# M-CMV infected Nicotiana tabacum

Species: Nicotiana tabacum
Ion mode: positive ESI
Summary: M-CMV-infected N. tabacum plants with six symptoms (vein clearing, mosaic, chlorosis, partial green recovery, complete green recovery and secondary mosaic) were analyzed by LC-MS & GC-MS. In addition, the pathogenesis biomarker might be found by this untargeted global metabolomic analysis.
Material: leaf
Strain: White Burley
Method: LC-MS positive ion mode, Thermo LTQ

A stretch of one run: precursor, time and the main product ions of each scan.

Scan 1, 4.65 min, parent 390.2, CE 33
[315.4,33]
[316.4,33]
[354.9,35]
[357.3,41]
[371.8,380]
[372.4,999]
[373.4,341]

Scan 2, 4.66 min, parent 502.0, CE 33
[145.0,32]
[163.1,33]
[171.1,45]
[173.1,53]
[185.3,34]
[187.1,36]
[189.1,34]
[191.1,48]
[199.2,61]
[203.2,93]
[207.2,30]
[213.2,108]
[227.2,52]
[229.2,60]
[231.1,31]
[243.3,53]
[259.4,174]
[269.4,999]
[286.7,66]
[287.3,995]
[304.2,31]
[305.3,62]
[395.4,32]
[413.4,84]
[431.4,227]
[440.4,36]
[448.6,94]
[449.4,439]
[466.1,59]
[467.4,48]
[469.5,31]
[482.5,83]
[483.4,115]
[484.3,343]

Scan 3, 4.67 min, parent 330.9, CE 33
[104.9,41]
[135.1,60]
[142.1,140]
[179.1,43]
[191.9,35]
[200.1,55]
[202.1,162]
[209.1,59]
[239.2,48]
[241.2,35]
[247.4,44]
[253.1,53]
[254.3,46]
[255.3,53]
[257.2,75]
[261.4,41]
[262.4,44]
[267.3,101]
[271.4,34]
[277.5,43]
[281.2,38]
[284.3,264]
[286.2,61]
[287.2,130]
[288.0,67]
[294.3,83]
[295.4,279]
[296.4,56]
[298.2,165]
[299.4,92]
[303.5,44]
[312.3,761]
[313.3,999]
[314.4,131]
[316.4,54]
[321.9,34]

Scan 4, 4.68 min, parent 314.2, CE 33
[132.9,54]
[134.1,395]
[135.0,522]
[191.1,52]
[192.1,999]
[193.2,365]
[194.1,38]

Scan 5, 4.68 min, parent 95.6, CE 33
[94.9,369]
[96.0,999]

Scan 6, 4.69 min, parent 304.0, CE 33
[199.1,256]
[235.2,93]
[258.2,35]
[267.2,40]
[285.3,140]
[286.4,421]
[287.1,999]

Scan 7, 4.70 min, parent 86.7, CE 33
[69.0,10]
[86.9,999]

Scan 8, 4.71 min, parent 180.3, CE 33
[131.9,144]
[133.0,806]
[134.0,999]
[135.0,172]
[160.8,70]
[162.1,99]
[163.0,592]

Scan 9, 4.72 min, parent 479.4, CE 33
[158.2,70]
[243.2,43]
[245.1,71]
[249.3,31]
[257.2,88]
[261.2,195]
[262.2,35]
[275.2,999]
[276.3,83]
[299.2,394]
[300.2,63]
[305.2,65]
[317.3,824]
[318.3,127]
[322.4,72]
[359.4,33]
[391.1,48]
[421.4,32]
[423.2,901]
[424.3,177]
[433.3,51]
[442.5,35]
[443.5,74]
[446.3,52]
[460.5,200]
[461.4,193]
[462.5,89]

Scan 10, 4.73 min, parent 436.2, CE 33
[306.3,52]
[307.3,58]
[401.4,999]
[417.5,63]
[418.7,178]
[419.4,511]

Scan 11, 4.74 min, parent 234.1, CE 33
[216.9,999]

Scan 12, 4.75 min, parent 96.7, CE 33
[95.9,999]
[96.9,575]

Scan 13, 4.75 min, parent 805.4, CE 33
[490.5,38]
[611.3,720]
[643.3,945]
[773.4,999]

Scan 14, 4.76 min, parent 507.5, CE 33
[203.1,142]
[309.4,73]
[327.4,999]
[328.4,205]
[329.4,285]
[330.5,59]
[460.4,230]
[461.4,142]
[471.3,135]
[472.5,38]
[489.4,286]
[490.5,54]

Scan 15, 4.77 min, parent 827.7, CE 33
[541.4,42]
[795.6,999]
[796.5,415]

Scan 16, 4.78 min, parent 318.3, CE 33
[256.2,999]
[257.3,177]
[300.4,100]

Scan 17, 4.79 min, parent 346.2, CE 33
[155.1,298]
[172.9,999]
[212.6,34]
[213.2,121]
[257.4,33]
[275.3,507]
[293.3,670]
[310.9,530]
[328.2,43]

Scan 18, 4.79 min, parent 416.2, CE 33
[119.0,97]
[159.0,67]
[173.1,55]
[201.1,579]
[203.3,145]
[219.2,490]
[381.2,174]
[397.4,151]
[398.2,999]

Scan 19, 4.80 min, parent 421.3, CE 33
[142.9,203]
[185.0,266]
[203.1,833]
[209.1,206]
[217.2,184]
[232.3,102]
[233.2,191]
[234.4,334]
[237.1,251]
[259.3,258]
[287.7,114]
[291.5,152]
[331.5,158]
[333.5,269]
[334.4,152]
[340.5,194]
[348.8,107]
[351.6,376]
[352.5,151]
[358.3,101]
[358.9,107]
[374.4,153]
[375.4,166]
[377.6,158]
[378.4,102]
[385.3,568]
[386.6,424]
[389.4,371]
[391.7,229]
[394.3,125]
[401.5,104]
[402.3,589]
[403.5,999]
[404.5,537]
[406.3,130]
[411.5,130]

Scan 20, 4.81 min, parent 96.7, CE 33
[95.8,999]
[96.9,547]

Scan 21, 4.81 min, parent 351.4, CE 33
[195.2,48]
[235.1,279]
[236.2,32]
[253.3,124]
[281.1,459]
[282.2,61]
[315.2,81]
[333.4,999]
[334.4,173]

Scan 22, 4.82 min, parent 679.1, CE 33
[235.2,39]
[315.3,47]
[333.4,107]
[351.3,999]
[517.6,39]
[563.4,38]
[643.5,42]
[661.5,118]

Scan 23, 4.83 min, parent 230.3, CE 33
[212.3,999]
[213.2,166]

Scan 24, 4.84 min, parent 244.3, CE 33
[226.2,999]

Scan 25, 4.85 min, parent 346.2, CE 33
[155.0,273]
[172.9,999]
[213.0,183]
[275.2,402]
[293.2,630]
[311.1,581]

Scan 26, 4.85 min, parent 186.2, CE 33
[56.9,764]
[70.9,999]
[85.0,808]
[98.9,106]
[109.8,68]
[167.0,49]
[168.1,65]
[169.1,82]

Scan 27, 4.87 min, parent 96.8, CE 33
[68.9,13]
[96.9,999]

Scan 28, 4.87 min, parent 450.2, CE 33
[245.3,31]
[415.3,999]
[432.6,38]
[433.3,148]

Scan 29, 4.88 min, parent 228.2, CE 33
[95.0,33]
[158.9,33]
[175.1,501]
[193.1,999]
[210.3,411]
[211.1,703]

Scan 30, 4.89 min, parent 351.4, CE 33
[167.0,80]
[171.0,92]
[183.2,66]
[195.0,147]
[222.2,33]
[225.2,72]
[230.1,161]
[231.2,37]
[235.2,213]
[236.2,31]
[253.3,46]
[264.7,49]
[265.3,128]
[266.4,74]
[277.1,59]
[279.1,49]
[281.2,354]
[282.3,52]
[305.2,49]
[306.3,33]
[314.9,56]
[315.5,72]
[319.4,87]
[320.3,34]
[321.3,74]
[322.3,35]
[332.5,189]
[333.2,999]
[334.2,249]
[342.4,35]
